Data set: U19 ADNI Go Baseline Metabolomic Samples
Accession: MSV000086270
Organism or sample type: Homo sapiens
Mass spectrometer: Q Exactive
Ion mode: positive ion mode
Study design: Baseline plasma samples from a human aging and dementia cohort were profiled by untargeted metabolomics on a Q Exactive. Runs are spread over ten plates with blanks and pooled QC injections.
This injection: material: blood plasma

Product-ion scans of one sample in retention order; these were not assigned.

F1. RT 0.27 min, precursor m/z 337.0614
       No.        m/z  INTENSITY
         1   337.0613        999
         2   204.0240        250
         3   132.0031        151
         4   279.0559        144
         5   203.0764        124
         6   175.0452         73
         7   138.0524         60
         8   247.0660         58
         9   233.0505         52
        10   146.0186         49
        11   217.0557         49
        12   178.0084         47
        13   221.0868         44
        14   261.0453         28

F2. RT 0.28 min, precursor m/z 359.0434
       No.        m/z  INTENSITY
         1   359.0435        999
         2   269.0480        496
         3   287.0587        150
         4   199.9904        150
         5   301.0379        119
         6   204.0241        106
         7   257.0482         78
         8   132.0031         74
         9   255.0324         65
        10    62.9824         62
        11   270.0517         46
        12   315.0533         43
        13   138.0524         40
        14   134.0188         38

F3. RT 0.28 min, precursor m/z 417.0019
       No.        m/z  INTENSITY
         1   381.0253        999
         2   199.9904        268
         3   302.0192        179
         4   112.0997        149
         5   382.0293        100
         6   359.0434         88
         7   255.0325         85
         8   346.0090         74
         9   323.0199         56
        10   337.0352         48
        11   102.0553         44

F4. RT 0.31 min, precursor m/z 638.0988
       No.        m/z  INTENSITY
         1   160.0603        999
         2   293.0974        662
         3   132.0655        365
         4   294.1011         83
         5   161.0636         66
         6   347.0167         45

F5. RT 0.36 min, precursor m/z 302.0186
       No.        m/z  INTENSITY
         1   112.0997        999
         2    70.0657        198
         3   217.0270        193
         4   302.0190        189
         5   186.0449        100
         6   172.0294         92
         7   243.0058         89
         8    99.0921         87
         9   162.0085         84
        10   116.9509         79
        11   229.9983         70
        12   115.9795         69
        13   280.9048         61
        14   130.9665         61

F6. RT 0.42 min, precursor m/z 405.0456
       No.        m/z  INTENSITY
         1   302.0190        999
         2   346.0083        580
         3   112.0997        561
         4   342.0143        305
         5   172.0293        239
         6   324.0011        232
         7   217.0267        156
         8   264.9876        146
         9   258.0296        135
        10    70.0658        127
        11   162.0084        124
        12   229.9985        119
        13   183.9935         85
        14   243.0069         83

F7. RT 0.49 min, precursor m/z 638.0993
       No.        m/z  INTENSITY
         1   160.0603        999
         2   293.0974        746
         3   132.0655        396
         4   294.1001        102
         5   347.0167         75
         6   161.0635         61

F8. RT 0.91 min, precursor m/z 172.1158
       No.        m/z  INTENSITY
         1   126.0913        999
         2   127.0945        183
         3   154.0859        114

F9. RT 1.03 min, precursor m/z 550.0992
       No.        m/z  INTENSITY
         1   188.0704        999
         2   205.0969        310
         3   146.0600        154
         4   347.0170        116
         5   189.0741         98
         6   112.0998         69
         7   302.0193         67
         8   346.0097         55

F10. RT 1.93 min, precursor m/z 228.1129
       No.        m/z  INTENSITY
         1   228.1129        999
         2   163.9400         50
         3   169.0758         36
         4   128.9510         34
         5   187.0869         20
         6   186.9557         19
         7   105.9350         18
         8   193.1224         14
         9    51.9787         14
        10   118.0524         13
        11    79.8798         12
        12    61.9234         12
        13    93.9170         12

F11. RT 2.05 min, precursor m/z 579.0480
       No.        m/z  INTENSITY
         1   379.9993        999
         2   381.0031        189
         3   422.0091        115
         4   298.0272         99
         5   316.0365         91
         6   361.9881         91
         7   493.4631         85
         8   434.0114         79
         9   335.9174         71
        10   196.0056         70
        11   161.8915         68
        12   296.9534         67
        13   160.0856         67
        14   200.0856         64

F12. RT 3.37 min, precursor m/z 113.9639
       No.        m/z  INTENSITY
         1    72.9377        999
         2    72.0814        643
         3    90.9481        410
         4    96.0811        278
         5    70.0658        234
         6   113.9639        156
         7    55.0550         94
         8    71.0297         77
         9   108.9586         48
        10    58.0660         42

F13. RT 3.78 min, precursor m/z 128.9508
       No.        m/z  INTENSITY
         1    87.0045        999
         2   113.9638        632
         3    96.0097        145
         4    84.0813         93
         5    86.0069         75
         6    77.9993         67
         7   111.9685         51

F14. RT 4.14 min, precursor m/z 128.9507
       No.        m/z  INTENSITY
         1    87.0045        999
         2   113.9638        609
         3    96.0097        122
         4    77.9993         92
         5    86.0068         54
         6   111.9686         51
         7    84.0813         51

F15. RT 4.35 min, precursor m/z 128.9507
       No.        m/z  INTENSITY
         1    87.0045        999
         2   113.9638        612
         3    96.0097        142
         4    77.9993         88
         5    86.0068         68
         6   111.9686         49
         7    84.0812         47

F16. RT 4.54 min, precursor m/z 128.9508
       No.        m/z  INTENSITY
         1    87.0045        999
         2   113.9638        632
         3    96.0097        116
         4    77.9993         70
         5    86.0069         62
         6   111.9686         42

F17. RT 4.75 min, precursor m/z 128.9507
       No.        m/z  INTENSITY
         1    87.0045        999
         2   113.9638        610
         3    96.0097        139
         4    77.9993         79
         5    86.0068         75
         6   111.9685         50

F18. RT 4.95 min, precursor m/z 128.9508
       No.        m/z  INTENSITY
         1    87.0045        999
         2   113.9638        646
         3    96.0097        132
         4    77.9993         89
         5    86.0069         66
         6   111.9685         44

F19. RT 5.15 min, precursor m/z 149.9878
       No.        m/z  INTENSITY
         1   128.0193        999
         2    87.0045        568
         3   100.0247        458
         4   113.9639        387
         5   126.9720        304
         6   105.0036        248
         7    67.9355        201
         8   131.9743        164
         9   110.0089        136
        10   140.9511        127
        11    86.9932        115
        12    82.0143         98
        13    99.0145         93
        14   146.0299         93

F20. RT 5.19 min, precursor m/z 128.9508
       No.        m/z  INTENSITY
         1    87.0045        999
         2   113.9638        599
         3    96.0097        112
         4    77.9993         73
         5    86.0068         71

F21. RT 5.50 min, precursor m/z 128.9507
       No.        m/z  INTENSITY
         1    87.0045        999
         2   113.9638        621
         3    96.0097        120
         4    77.9993         81
         5    86.0069         55
         6   111.9686         46

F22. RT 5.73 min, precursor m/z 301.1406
       No.        m/z  INTENSITY
         1   236.8778        999
         2   301.1407        786
         3   112.0997        751
         4   254.8886        563
         5   256.8833        435
         6   226.8934        330
         7   208.8828        316
         8   251.8857        269
         9   238.8728        193
        10   228.8894        156
        11    70.0659        133
        12   217.0273        117
        13   195.8955        114
        14   172.0294        111

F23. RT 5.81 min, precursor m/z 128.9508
       No.        m/z  INTENSITY
         1    87.0045        999
         2   113.9639        605
         3    96.0097        103
         4    77.9993         85
         5    86.0069         64
         6   111.9686         40

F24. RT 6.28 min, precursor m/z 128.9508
       No.        m/z  INTENSITY
         1    87.0045        999
         2   113.9639        635
         3    96.0097        117
         4    77.9993         85
         5    86.0069         65

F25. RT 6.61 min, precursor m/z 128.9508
       No.        m/z  INTENSITY
         1    87.0045        999
         2   113.9638        662
         3    96.0097        133
         4    77.9993         85
         5    86.0068         63

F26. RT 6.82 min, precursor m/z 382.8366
       No.        m/z  INTENSITY
         1    90.9771        999
         2   112.0998        105
         3   236.9069         90
         4   302.0198         66
         5   336.8957         59

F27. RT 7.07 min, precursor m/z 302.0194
       No.        m/z  INTENSITY
         1    90.9770        999
         2   112.0997        630
         3   280.8673        225
         4   208.8829        210
         5   226.8929        163
         6   256.8846        116
         7   302.0201         96
         8    70.0657         93
         9   236.8780         90
        10   180.8881         80
        11   214.1116         79
        12   217.0265         74
        13   291.0905         74
        14   186.2277         71

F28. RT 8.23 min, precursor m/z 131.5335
       No.        m/z  INTENSITY
         1    62.9297        999
         2    88.0047        977
         3   121.9662        942
         4    97.0099        532
         5    89.0024        454
         6   115.9642        379
         7    98.0076        259
         8   103.9559        235
         9   117.9597        172
        10   116.9720         51
        11    90.9771         47
        12   111.0204         41
        13   100.0142         41

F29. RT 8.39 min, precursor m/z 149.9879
       No.        m/z  INTENSITY
         1    87.0045        999
         2   128.0192        824
         3   113.9638        710
         4   126.9720        521
         5    67.9355        378
         6   100.0246        362
         7   131.9742        236
         8   140.9510        232
         9   105.0035        162
        10   144.9824        159
        11   110.0089        151
        12    99.0142        133
        13    96.0097        118
        14    77.9992        109

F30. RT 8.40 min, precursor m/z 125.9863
       No.        m/z  INTENSITY
         1    84.9602        999
         2    84.0449        222
         3   102.9706        201
         4    67.9355        132
         5   120.9809         84
         6    56.9655         70
         7    85.9459         68
         8   102.9485         66
         9   103.9563         64

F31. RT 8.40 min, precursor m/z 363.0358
       No.        m/z  INTENSITY
         1   302.0191        999
         2   112.0997        807
         3   346.0089        549
         4   336.8019        438
         5   318.7914        430
         6   308.8075        350
         7   172.0291        203
         8   217.0269        164
         9   303.0217        135
        10   229.9981        125
        11   326.8186        124
        12   298.8236        121
        13   162.0083        117
        14   347.0121        112

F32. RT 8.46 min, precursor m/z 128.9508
       No.        m/z  INTENSITY
         1    87.0045        999
         2   113.9638        663
         3    77.9993        101
         4    96.0097         95
         5    86.0069         64
         6   111.9685         48

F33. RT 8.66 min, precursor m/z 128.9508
       No.        m/z  INTENSITY
         1    87.0045        999
         2   113.9639        625
         3    96.0097        108
         4    77.9993         83
         5    86.0069         70
         6   111.9686         51
